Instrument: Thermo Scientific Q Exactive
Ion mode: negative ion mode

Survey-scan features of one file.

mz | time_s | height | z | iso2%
198.954 | 64 | 2.8e5 | - | -
329.152 | 69 | 1.1e5 | - | -
95.952 | 72 | 5.1e5 | - | -
118.918 | 72 | 1.4e5 | - | -
112.955 | 73 | 2.8e5 | - | -
276.931 | 73 | 1.1e5 | - | -
144.045 | 73 | 7.5e5 | 1 | -
300.968 | 73 | 1.7e5 | - | -
150.002 | 75 | 1.1e5 | - | -
116.071 | 75 | 8.6e5 | 1 | -
105.038 | 75 | 1.9e5 | - | -
157.087 | 75 | 1.5e5 | - | -
102.056 | 76 | 1.2e5 | - | -
294.179 | 76 | 1.1e5 | - | -
221.104 | 77 | 1.2e5 | - | -
143.071 | 80 | 1.8e5 | 1 | -
156.991 | 80 | 1.3e5 | - | -
115.040 | 81 | 6.5e5 | 1 | -
111.020 | 81 | 3.4e5 | - | -
74.024 | 81 | 1.5e5 | - | -
171.102 | 81 | 1.4e5 | 1 | -
169.087 | 81 | 1.3e5 | - | -
326.110 | 81 | 1.2e5 | - | -
164.071 | 81 | 1.1e5 | - | -
92.034 | 81 | 1.1e5 | - | -
235.953 | 106 | 2.9e5 | - | -
273.127 | 116 | 5.1e5 | 2 | -
498.930 | 117 | 1.3e5 | - | -
500.101 | 117 | 1.2e5 | 1 | -
98.949 | 117 | 6.5e5 | - | -
100.946 | 117 | 2.0e5 | - | -
259.111 | 117 | 2.8e5 | 2 | -
321.043 | 118 | 3.8e5 | 1 | -
305.049 | 119 | 5.7e5 | - | -
295.129 | 119 | 2.7e5 | 2 | -
217.976 | 120 | 4.2e5 | 1 | 5
308.137 | 120 | 3.9e5 | - | -
288.122 | 120 | 3.4e5 | 2 | -
489.277 | 120 | 2.5e5 | 1 | -
220.968 | 120 | 1.1e5 | - | -
289.130 | 121 | 3.9e5 | 2 | -
279.163 | 121 | 3.6e5 | 1 | -
295.111 | 121 | 3.1e5 | 2 | -
465.304 | 121 | 2.7e5 | 1 | -
307.111 | 121 | 1.2e5 | 2 | -
287.114 | 121 | 1.2e5 | 2 | -
421.226 | 121 | 1.2e5 | - | -
200.986 | 121 | 1.1e5 | - | -
281.124 | 122 | 5.1e5 | 2 | -
308.001 | 122 | 1.1e5 | - | -
485.282 | 122 | 6.7e5 | 1 | 6
309.174 | 122 | 5.7e5 | - | -
353.200 | 122 | 3.0e5 | - | -
239.997 | 122 | 2.9e5 | - | -
315.127 | 122 | 2.7e5 | 2 | -
215.997 | 122 | 1.5e5 | - | -
337.205 | 122 | 1.1e5 | - | -
281.059 | 122 | 4.3e5 | - | -
309.127 | 122 | 2.2e5 | - | -
481.298 | 122 | 2.1e5 | - | -
303.127 | 122 | 2.0e5 | - | -
212.979 | 122 | 1.7e5 | - | -
267.143 | 122 | 1.6e5 | - | -
310.135 | 122 | 1.4e5 | - | -
397.226 | 122 | 1.4e5 | - | -
168.989 | 123 | 1.9e5 | - | -
250.145 | 123 | 4.5e5 | - | -
316.135 | 124 | 3.6e5 | 2 | -
281.561 | 124 | 1.2e5 | - | -
296.119 | 124 | 5.9e5 | 2 | -
483.169 | 124 | 5.8e5 | 1 | -
308.119 | 124 | 4.2e5 | 2 | -
301.129 | 124 | 3.0e5 | - | -
249.149 | 124 | 2.0e5 | 1 | 33
267.109 | 124 | 1.7e5 | - | -
327.190 | 124 | 1.1e5 | - | -
299.630 | 125 | 1.2e5 | 2 | -
323.124 | 125 | 1.4e5 | 2 | -
653.300 | 126 | 2.3e5 | 1 | -
201.022 | 126 | 1.8e5 | - | -
283.110 | 126 | 1.7e5 | 1 | -
535.282 | 126 | 1.6e5 | - | -
230.997 | 126 | 1.3e5 | - | -
316.117 | 126 | 1.2e5 | - | -
304.135 | 126 | 1.2e5 | 2 | -
547.282 | 126 | 1.1e5 | - | -
246.075 | 127 | 1.1e5 | 2 | -
537.324 | 127 | 1.1e5 | 1 | -
172.991 | 128 | 8.2e5 | - | -
307.158 | 128 | 4.3e5 | - | -
324.132 | 128 | 2.0e5 | 2 | -
105.920 | 128 | 1.7e5 | - | -
247.082 | 128 | 1.5e5 | - | -
291.614 | 128 | 7.7e5 | 2 | -
285.614 | 128 | 6.1e5 | 2 | -
287.123 | 128 | 4.9e5 | - | -
230.013 | 128 | 3.2e5 | 1 | -
839.486 | 128 | 3.1e5 | 1 | -
321.174 | 128 | 2.9e5 | 1 | -
497.294 | 128 | 1.6e5 | 1 | -
